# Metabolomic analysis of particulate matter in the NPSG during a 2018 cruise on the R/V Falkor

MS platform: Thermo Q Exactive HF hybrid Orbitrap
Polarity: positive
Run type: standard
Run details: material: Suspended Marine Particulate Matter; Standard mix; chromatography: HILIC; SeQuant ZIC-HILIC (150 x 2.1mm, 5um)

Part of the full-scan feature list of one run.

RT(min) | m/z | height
2.00 | 399.911 | 3.5e5
2.00 | 190.957 | 3.1e5
2.00 | 197.117 | 2.9e5
2.00 | 215.128 | 2.6e5
2.00 | 245.186 | 2.3e5
2.00 | 256.175 | 1.8e5
2.00 | 147.931 | 1.8e5
2.00 | 149.931 | 1.3e5
2.00 | 311.102 | 1.0e5
2.00 | 252.144 | 8.2e4
2.00 | 325.201 | 6.5e4
2.00 | 214.144 | 6.2e4
2.00 | 83.086 | 5.5e4
2.01 | 116.071 | 3.4e5
2.01 | 239.164 | 9.6e4
2.01 | 410.238 | 6.9e4
2.01 | 251.127 | 6.7e4
2.01 | 241.003 | 6.1e4
2.03 | 329.222 | 1.8e5
2.03 | 174.149 | 6.1e4
2.05 | 115.039 | 3.5e5
2.05 | 133.050 | 2.0e5
2.05 | 99.092 | 8.1e4
2.05 | 64.016 | 6.3e4
2.06 | 121.065 | 1.5e5
2.06 | 152.128 | 1.3e5
2.06 | 271.154 | 1.3e5
2.06 | 168.110 | 8.5e4
2.08 | 205.107 | 9.6e4
2.08 | 438.270 | 6.3e4
2.09 | 212.149 | 9.5e4
2.09 | 195.069 | 7.8e4
2.11 | 176.128 | 1.0e5
2.11 | 141.054 | 9.1e4
2.11 | 192.102 | 6.5e4
2.12 | 302.196 | 2.0e5
2.12 | 213.149 | 1.4e5
2.12 | 520.182 | 1.2e5
2.12 | 332.207 | 1.2e5
2.12 | 312.113 | 1.1e5
2.12 | 245.102 | 8.0e4
2.12 | 568.203 | 6.8e4
2.12 | 374.217 | 6.5e4
2.14 | 218.139 | 2.2e5
2.14 | 210.160 | 2.1e5
2.14 | 380.197 | 1.3e5
2.14 | 263.142 | 1.1e5
2.14 | 265.155 | 8.6e4
2.14 | 127.112 | 8.6e4
2.14 | 173.117 | 7.5e4
2.14 | 253.191 | 7.5e4
2.14 | 139.086 | 7.4e4
2.14 | 275.149 | 6.6e4
2.15 | 141.091 | 3.7e5
2.15 | 155.107 | 3.5e5
2.15 | 231.170 | 3.5e5
2.15 | 165.091 | 3.2e5
2.15 | 169.050 | 3.1e5
2.15 | 339.244 | 3.0e5
2.15 | 202.180 | 2.9e5
2.15 | 125.060 | 2.9e5
2.15 | 167.107 | 2.9e5
2.15 | 125.096 | 2.8e5
2.15 | 243.123 | 2.7e5
2.15 | 199.097 | 2.7e5
2.15 | 201.112 | 2.3e5
2.15 | 107.086 | 2.3e5
2.15 | 157.086 | 2.3e5
2.15 | 181.086 | 2.3e5
2.15 | 111.044 | 2.2e5
2.15 | 185.117 | 2.1e5
2.15 | 205.190 | 2.0e5
2.15 | 334.150 | 2.0e5
2.15 | 225.112 | 2.0e5
2.15 | 213.112 | 1.8e5
2.15 | 219.175 | 1.7e5
2.15 | 198.149 | 1.5e5
2.15 | 143.070 | 1.5e5
2.15 | 187.144 | 1.5e5
2.15 | 135.080 | 1.4e5
2.15 | 229.107 | 1.4e5
2.15 | 258.134 | 1.3e5
2.15 | 262.129 | 1.3e5
2.15 | 273.133 | 1.3e5
2.15 | 301.126 | 1.3e5
2.15 | 318.155 | 1.0e5
2.15 | 152.107 | 9.7e4
2.15 | 207.102 | 9.4e4
2.15 | 286.128 | 9.3e4
2.15 | 315.142 | 9.2e4
2.15 | 302.207 | 9.2e4
2.15 | 83.050 | 9.1e4
2.15 | 142.123 | 9.1e4
2.15 | 147.080 | 9.0e4
2.15 | 289.098 | 8.8e4
2.15 | 354.212 | 8.0e4
2.15 | 196.097 | 7.7e4
2.15 | 159.065 | 6.8e4
2.15 | 221.117 | 6.4e4
2.15 | 272.149 | 6.3e4
2.15 | 193.086 | 6.1e4
2.15 | 390.248 | 5.7e4
2.17 | 127.075 | 3.2e5
2.17 | 120.081 | 3.0e5
2.17 | 213.076 | 2.9e5
2.17 | 308.170 | 2.5e5
2.17 | 119.086 | 2.2e5
2.17 | 208.097 | 2.1e5
2.17 | 167.070 | 1.7e5
2.17 | 195.102 | 1.5e5
2.17 | 255.122 | 1.4e5
2.17 | 81.070 | 1.4e5
2.17 | 227.091 | 1.4e5
2.17 | 151.087 | 1.1e5
2.17 | 347.103 | 1.1e5
2.17 | 245.139 | 1.1e5
2.17 | 200.128 | 1.0e5
2.17 | 202.108 | 8.8e4
2.17 | 242.139 | 8.7e4
2.17 | 251.127 | 7.0e4
2.17 | 341.158 | 6.2e4
2.18 | 120.066 | 2.6e5
2.18 | 247.167 | 1.7e5
2.18 | 226.107 | 7.6e4
2.18 | 197.081 | 6.4e4
2.18 | 274.128 | 5.8e4
2.20 | 151.096 | 2.1e5
2.20 | 169.134 | 1.0e5
2.20 | 226.144 | 7.0e4
2.21 | 225.207 | 1.3e5
2.21 | 123.007 | 6.6e4
2.23 | 155.070 | 2.3e5
2.23 | 110.060 | 1.6e5
2.23 | 156.102 | 1.2e5
2.23 | 315.301 | 1.0e5
2.23 | 172.116 | 1.0e5
2.23 | 210.112 | 9.6e4
2.23 | 147.931 | 8.8e4
2.23 | 244.118 | 7.7e4
2.23 | 129.066 | 6.2e4
2.23 | 163.098 | 5.5e4
2.24 | 185.081 | 2.7e5
2.24 | 212.128 | 1.7e5
2.24 | 152.128 | 1.0e5
2.24 | 354.051 | 8.5e4
2.24 | 160.097 | 8.4e4
2.26 | 306.154 | 1.1e5
2.26 | 153.074 | 1.0e5
2.26 | 214.107 | 5.9e4
2.26 | 135.067 | 5.7e4
2.26 | 316.212 | 5.4e4
2.26 | 408.259 | 5.2e4
2.29 | 116.118 | 1.3e5
2.29 | 182.032 | 9.1e4
2.29 | 126.041 | 7.6e4
2.29 | 126.103 | 6.8e4
2.30 | 124.076 | 3.5e5
2.30 | 166.046 | 3.5e5
2.30 | 112.076 | 2.6e5
2.30 | 221.185 | 2.6e5
2.30 | 182.118 | 1.5e5
2.30 | 288.108 | 1.5e5
2.30 | 181.026 | 1.1e5
2.30 | 102.022 | 9.2e4
2.30 | 119.035 | 9.1e4
2.30 | 87.056 | 8.7e4
2.30 | 313.000 | 7.9e4
2.30 | 167.093 | 7.8e4
2.30 | 140.004 | 7.5e4
2.30 | 180.044 | 7.2e4
2.30 | 336.129 | 6.7e4
2.30 | 193.142 | 6.6e4
2.30 | 297.188 | 5.9e4
2.30 | 252.144 | 5.8e4
2.30 | 360.201 | 5.7e4
2.32 | 129.055 | 2.5e5
2.32 | 101.024 | 2.0e5
2.32 | 210.061 | 1.4e5
2.32 | 100.040 | 7.3e4
2.32 | 175.179 | 7.0e4
2.32 | 197.008 | 6.3e4
2.33 | 251.088 | 2.6e5
2.33 | 217.159 | 9.8e4
2.33 | 168.123 | 9.2e4
2.33 | 244.264 | 9.0e4
2.33 | 233.113 | 8.4e4
2.33 | 225.021 | 8.1e4
2.33 | 101.026 | 5.8e4
2.33 | 402.119 | 5.6e4
2.33 | 219.989 | 5.2e4
2.35 | 239.175 | 3.2e5
2.35 | 548.077 | 3.2e5
2.35 | 235.137 | 2.1e5
2.35 | 252.072 | 2.0e5
2.35 | 102.055 | 1.9e5
2.35 | 236.092 | 1.5e5
2.35 | 250.054 | 9.4e4
2.35 | 76.076 | 9.0e4
2.35 | 593.135 | 8.7e4
2.35 | 138.055 | 6.9e4
2.35 | 163.033 | 6.8e4
2.35 | 230.102 | 6.6e4
2.35 | 296.772 | 6.2e4
2.35 | 226.107 | 6.1e4
2.35 | 103.051 | 5.7e4
2.35 | 224.128 | 5.7e4
2.35 | 422.238 | 5.3e4
2.36 | 125.045 | 7.0e4
2.38 | 83.015 | 1.2e5
2.38 | 75.100 | 9.0e4
2.38 | 147.092 | 4.7e4
2.39 | 72.081 | 3.3e5
2.39 | 234.097 | 2.2e5
2.39 | 183.028 | 1.0e5
2.39 | 102.034 | 9.9e4
2.39 | 207.100 | 9.2e4
2.39 | 106.065 | 8.2e4
2.39 | 133.086 | 6.2e4
2.41 | 208.118 | 3.6e5
2.41 | 69.034 | 9.4e4
2.41 | 236.149 | 8.7e4
2.41 | 84.056 | 8.3e4
2.41 | 392.287 | 7.4e4
2.41 | 159.113 | 7.1e4
2.41 | 234.185 | 6.7e4
2.41 | 126.078 | 6.0e4
2.41 | 217.071 | 5.9e4
2.41 | 82.066 | 5.1e4
2.41 | 286.165 | 5.0e4
2.41 | 278.123 | 4.7e4
2.42 | 70.066 | 1.1e5
2.42 | 124.004 | 7.6e4
2.42 | 254.087 | 7.3e4
2.42 | 212.074 | 6.4e4
2.47 | 103.087 | 6.1e4
2.47 | 191.107 | 5.9e4
2.47 | 269.987 | 5.5e4
2.47 | 163.133 | 5.3e4
2.47 | 129.066 | 5.0e4
2.47 | 416.189 | 4.7e4
2.48 | 128.082 | 7.2e4
2.48 | 313.044 | 6.5e4
2.48 | 172.133 | 5.4e4
2.50 | 251.132 | 1.1e5
2.50 | 157.097 | 8.6e4
2.50 | 105.045 | 6.0e4
2.50 | 360.238 | 5.1e4
2.51 | 80.050 | 1.9e5
2.51 | 609.129 | 1.1e5
2.51 | 226.937 | 9.0e4
2.51 | 113.096 | 6.1e4
2.51 | 271.985 | 6.1e4
2.51 | 317.159 | 4.7e4
2.51 | 71.050 | 4.6e4
2.55 | 261.116 | 2.6e5
2.55 | 357.098 | 1.0e5
2.55 | 244.934 | 7.4e4
2.55 | 253.180 | 7.3e4
2.55 | 143.107 | 6.8e4
2.55 | 278.212 | 6.4e4
2.55 | 154.123 | 6.0e4
2.55 | 164.107 | 5.9e4
2.55 | 175.112 | 5.1e4
2.56 | 264.108 | 1.2e5
2.56 | 233.040 | 8.9e4
2.56 | 96.045 | 8.8e4
2.56 | 225.037 | 8.4e4
2.56 | 284.295 | 6.9e4
2.56 | 297.049 | 6.1e4
2.56 | 222.149 | 6.1e4
2.56 | 310.186 | 6.0e4
2.56 | 434.238 | 5.6e4
2.56 | 273.170 | 5.5e4
2.56 | 290.269 | 5.5e4
2.56 | 183.160 | 4.8e4
2.58 | 299.185 | 6.6e4
2.58 | 196.097 | 5.8e4
2.58 | 404.228 | 5.7e4
2.58 | 272.149 | 5.1e4
2.58 | 274.201 | 4.9e4
2.59 | 151.061 | 1.2e5
2.59 | 331.175 | 6.8e4
2.59 | 304.212 | 5.9e4
2.61 | 305.128 | 1.1e5
2.61 | 251.164 | 6.0e4
2.61 | 126.091 | 5.8e4
2.61 | 184.105 | 5.4e4
2.62 | 279.159 | 5.7e4
2.62 | 99.092 | 5.1e4
2.64 | 167.154 | 6.6e4
2.65 | 214.144 | 5.1e4
2.67 | 79.022 | 8.8e4
2.67 | 360.201 | 6.0e4
2.67 | 337.205 | 5.9e4
2.67 | 243.159 | 5.4e4
2.67 | 141.054 | 5.3e4
2.67 | 325.164 | 5.2e4
2.67 | 240.179 | 4.8e4
2.68 | 172.133 | 6.1e4
2.68 | 105.045 | 5.9e4
2.68 | 224.128 | 5.1e4
2.68 | 143.107 | 4.8e4
2.68 | 149.082 | 4.5e4
2.70 | 332.170 | 5.2e4
2.70 | 136.087 | 5.1e4
2.70 | 103.087 | 4.5e4
2.71 | 159.117 | 4.7e4
2.71 | 138.099 | 4.6e4
2.73 | 175.112 | 5.2e4
2.74 | 373.036 | 1.4e5
2.74 | 251.127 | 4.9e4
2.76 | 127.050 | 2.0e5
2.76 | 131.075 | 8.8e4
2.76 | 237.185 | 5.5e4
2.76 | 267.121 | 5.0e4
2.78 | 216.123 | 5.3e4
2.78 | 148.087 | 5.0e4
2.79 | 168.096 | 6.6e4
2.82 | 190.050 | 1.2e5
2.82 | 97.040 | 9.5e4
2.82 | 271.190 | 5.2e4
2.82 | 301.126 | 5.0e4
2.82 | 279.159 | 5.0e4
2.84 | 259.117 | 7.5e4
2.84 | 129.066 | 6.5e4
2.84 | 127.112 | 6.0e4
2.85 | 96.081 | 8.1e4
2.85 | 390.212 | 7.3e4
2.85 | 153.077 | 6.1e4
2.85 | 149.082 | 5.8e4
2.85 | 171.014 | 5.6e4
2.85 | 122.105 | 4.8e4
2.87 | 318.154 | 5.8e4
2.87 | 161.133 | 4.4e4
2.88 | 115.123 | 7.2e4
2.88 | 289.164 | 5.7e4
2.91 | 376.233 | 1.6e5
2.91 | 327.180 | 8.2e4
2.91 | 283.115 | 7.6e4
2.91 | 390.248 | 6.9e4
2.91 | 167.143 | 6.8e4
2.91 | 277.199 | 6.7e4
2.91 | 202.108 | 6.1e4
2.91 | 360.238 | 6.0e4
2.93 | 301.165 | 1.4e5
2.93 | 251.985 | 1.0e5
2.93 | 378.248 | 9.0e4
2.93 | 151.123 | 8.7e4
2.93 | 450.270 | 7.9e4
2.93 | 143.070 | 7.7e4
2.93 | 187.144 | 6.8e4
2.93 | 251.127 | 6.6e4
2.93 | 357.967 | 5.8e4
2.94 | 287.148 | 8.2e4
2.94 | 199.181 | 7.6e4
2.94 | 329.195 | 6.7e4
2.94 | 172.133 | 6.5e4
2.96 | 446.865 | 1.8e5
2.97 | 274.165 | 1.2e5
2.97 | 149.013 | 1.2e5
2.97 | 274.274 | 9.9e4
2.97 | 139.087 | 8.2e4
2.97 | 196.133 | 7.5e4
2.97 | 290.269 | 7.3e4
2.97 | 310.186 | 6.8e4
2.99 | 328.842 | 3.4e5
2.99 | 192.087 | 2.9e5
2.99 | 456.884 | 2.2e5
2.99 | 378.212 | 2.1e5
2.99 | 283.154 | 1.4e5
2.99 | 212.897 | 1.4e5
2.99 | 108.043 | 1.1e5
2.99 | 336.326 | 1.1e5
2.99 | 591.643 | 9.6e4
2.99 | 93.041 | 9.6e4
2.99 | 167.006 | 9.2e4
2.99 | 185.154 | 8.1e4
2.99 | 313.996 | 7.2e4
3.00 | 276.196 | 3.5e5
3.00 | 145.979 | 2.6e5
3.00 | 234.912 | 2.2e5
3.00 | 503.006 | 2.1e5
3.00 | 458.883 | 2.1e5
3.00 | 165.008 | 2.0e5
3.00 | 196.885 | 1.9e5
3.00 | 210.899 | 1.8e5
3.00 | 506.707 | 1.2e5
3.00 | 147.977 | 1.2e5
3.00 | 150.553 | 1.2e5
3.00 | 430.891 | 1.1e5
3.00 | 165.127 | 9.9e4
3.00 | 187.004 | 9.8e4
3.00 | 308.207 | 9.3e4
3.00 | 228.015 | 8.8e4
3.00 | 398.994 | 8.7e4
3.00 | 535.798 | 8.6e4
3.00 | 154.947 | 8.1e4
3.00 | 264.181 | 8.0e4
3.00 | 316.029 | 7.8e4
3.00 | 332.170 | 7.8e4
